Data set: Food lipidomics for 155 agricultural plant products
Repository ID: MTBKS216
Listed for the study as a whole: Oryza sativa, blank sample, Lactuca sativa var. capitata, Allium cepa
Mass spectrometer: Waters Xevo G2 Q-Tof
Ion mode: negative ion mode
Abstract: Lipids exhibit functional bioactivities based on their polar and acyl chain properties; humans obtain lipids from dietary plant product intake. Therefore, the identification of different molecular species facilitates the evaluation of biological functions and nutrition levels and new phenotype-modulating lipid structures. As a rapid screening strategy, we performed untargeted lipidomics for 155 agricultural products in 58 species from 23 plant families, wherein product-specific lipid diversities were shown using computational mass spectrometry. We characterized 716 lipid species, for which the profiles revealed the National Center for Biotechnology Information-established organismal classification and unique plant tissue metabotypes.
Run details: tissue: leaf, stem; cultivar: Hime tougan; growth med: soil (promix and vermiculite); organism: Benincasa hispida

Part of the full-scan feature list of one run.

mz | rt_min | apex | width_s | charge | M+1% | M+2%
694.452 | 6.95 | 3.6e2 | 2 | - | - | -
670.448 | 6.95 | 4.2e2 | 3 | - | - | -
952.529 | 6.95 | 2.0e2 | 5 | - | - | -
322.716 | 6.96 | 3.2e2 | 4 | - | - | -
137.023 | 6.96 | 3.2e2 | 1 | - | - | -
697.492 | 6.96 | 2.3e2 | 2 | - | - | -
695.466 | 6.96 | 6.0e2 | 6 | 1 | 71 | -
187.940 | 6.96 | 3.9e2 | 2 | - | - | -
1396.938 | 6.96 | 3.4e2 | 6 | - | - | -
894.708 | 6.96 | 2.9e2 | 2 | - | - | -
144.882 | 6.97 | 4.0e2 | 6 | - | - | -
951.535 | 6.97 | 2.4e2 | 2 | - | - | -
939.538 | 6.98 | 2.5e2 | 2 | - | - | -
219.840 | 6.98 | 7.3e2 | 2 | - | - | -
670.461 | 6.98 | 4.4e2 | 5 | - | - | -
320.714 | 6.98 | 2.9e2 | 1 | - | - | -
123.055 | 6.98 | 2.6e2 | 6 | - | - | -
946.691 | 6.98 | 2.4e2 | 5 | - | - | -
134.037 | 6.98 | 2.3e2 | 5 | - | - | -
945.702 | 6.99 | 4.9e2 | 2 | - | - | -
505.500 | 6.99 | 2.3e2 | 2 | - | - | -
101.933 | 6.99 | 1.9e2 | 7 | - | - | -
159.976 | 6.99 | 3.5e2 | 4 | - | - | -
139.004 | 7.00 | 2.1e2 | 2 | - | - | -
937.543 | 7.00 | 5.2e2 | 4 | - | - | -
723.475 | 7.00 | 2.3e2 | 2 | - | - | -
485.283 | 7.00 | 2.7e2 | 2 | - | - | -
142.883 | 7.01 | 5.0e2 | 2 | - | - | -
980.680 | 7.01 | 3.5e2 | 1 | - | - | -
106.037 | 7.01 | 3.2e2 | 2 | - | - | -
1422.958 | 7.02 | 4.1e2 | 3 | - | - | -
940.654 | 7.02 | 2.0e2 | 3 | - | - | -
982.633 | 7.02 | 4.4e2 | 4 | - | - | -
868.610 | 7.02 | 2.8e2 | 5 | - | - | -
945.688 | 7.03 | 3.3e2 | 2 | - | - | -
696.474 | 7.03 | 3.3e2 | 2 | - | - | -
967.671 | 7.03 | 3.0e2 | 3 | - | - | -
870.621 | 7.03 | 2.6e2 | 2 | - | - | -
148.051 | 7.04 | 2.4e2 | 2 | - | - | -
124.051 | 7.04 | 2.4e2 | 8 | - | - | -
950.698 | 7.04 | 2.1e2 | 5 | - | - | -
836.752 | 7.04 | 2.6e2 | 1 | - | - | -
134.035 | 7.04 | 2.5e2 | 3 | - | - | -
692.440 | 7.05 | 2.6e2 | 2 | - | - | -
107.028 | 7.05 | 2.0e2 | 2 | - | - | -
783.588 | 7.06 | 2.9e2 | 4 | - | - | -
1450.977 | 7.06 | 2.4e2 | 2 | - | - | -
853.737 | 7.06 | 2.4e2 | 2 | - | - | -
107.025 | 7.06 | 2.0e2 | 2 | - | - | -
101.934 | 7.06 | 1.9e2 | 2 | - | - | -
142.881 | 7.06 | 5.3e2 | 2 | - | - | -
162.837 | 7.06 | 2.8e2 | 2 | - | - | -
945.702 | 7.06 | 2.6e2 | 3 | - | - | -
836.736 | 7.07 | 5.9e2 | 2 | - | - | -
951.523 | 7.07 | 2.8e2 | 1 | - | - | -
694.451 | 7.07 | 2.7e2 | 3 | - | - | -
1444.938 | 7.07 | 3.2e2 | 3 | - | - | -
884.698 | 7.07 | 4.4e2 | 2 | - | - | -
187.944 | 7.08 | 2.7e2 | 2 | - | - | -
939.537 | 7.08 | 2.2e2 | 2 | - | - | -
670.469 | 7.08 | 4.5e2 | 4 | - | - | -
1449.986 | 7.08 | 4.4e2 | 2 | - | - | -
754.446 | 7.08 | 4.3e2 | 1 | - | - | -
322.713 | 7.08 | 2.8e2 | 3 | - | - | -
747.607 | 7.08 | 2.8e2 | 3 | - | - | -
134.897 | 7.08 | 1.9e2 | 4 | - | - | -
133.010 | 7.09 | 1.9e2 | 1 | - | - | -
1446.972 | 7.09 | 7.1e2 | 3 | - | - | -
1423.971 | 7.09 | 2.9e2 | 8 | - | - | -
695.468 | 7.10 | 5.1e2 | 3 | - | - | -
937.536 | 7.10 | 4.8e2 | 5 | 1 | 63 | -
840.580 | 7.10 | 2.8e2 | 2 | - | - | -
672.464 | 7.10 | 2.4e2 | 3 | - | - | -
199.807 | 7.10 | 4.6e2 | 8 | - | - | -
320.715 | 7.10 | 3.2e2 | 6 | - | - | -
123.055 | 7.10 | 2.4e2 | 5 | - | - | -
106.041 | 7.11 | 3.2e2 | 3 | - | - | -
221.842 | 7.11 | 3.1e2 | 3 | - | - | -
142.883 | 7.11 | 2.4e2 | 2 | - | - | -
136.051 | 7.11 | 2.3e2 | 2 | - | - | -
107.024 | 7.12 | 2.3e2 | 4 | - | - | -
793.624 | 7.12 | 3.2e2 | 1 | - | - | -
219.844 | 7.12 | 6.5e2 | 2 | - | - | -
1449.985 | 7.12 | 6.4e2 | 2 | - | - | -
697.480 | 7.12 | 3.6e2 | 6 | 1 | 57 | -
732.438 | 7.13 | 2.4e2 | 3 | - | - | -
127.051 | 7.13 | 2.1e2 | 1 | - | - | -
691.432 | 7.13 | 5.0e2 | 6 | - | - | -
802.569 | 7.13 | 2.6e2 | 2 | - | - | -
1396.942 | 7.14 | 4.1e2 | 1 | - | - | -
791.433 | 7.14 | 2.5e2 | 2 | - | - | -
681.563 | 7.14 | 5.1e2 | 2 | - | - | -
758.468 | 7.15 | 2.0e2 | 3 | - | - | -
670.456 | 7.15 | 3.4e2 | 2 | - | - | -
130.038 | 7.15 | 3.0e2 | 2 | - | - | -
650.612 | 7.15 | 6.3e2 | 2 | - | - | -
795.624 | 7.15 | 6.3e2 | 4 | - | - | -
1446.958 | 7.15 | 5.5e2 | 3 | - | - | -
680.553 | 7.16 | 6.0e2 | 3 | - | - | -
159.975 | 7.16 | 2.0e2 | 4 | - | - | -
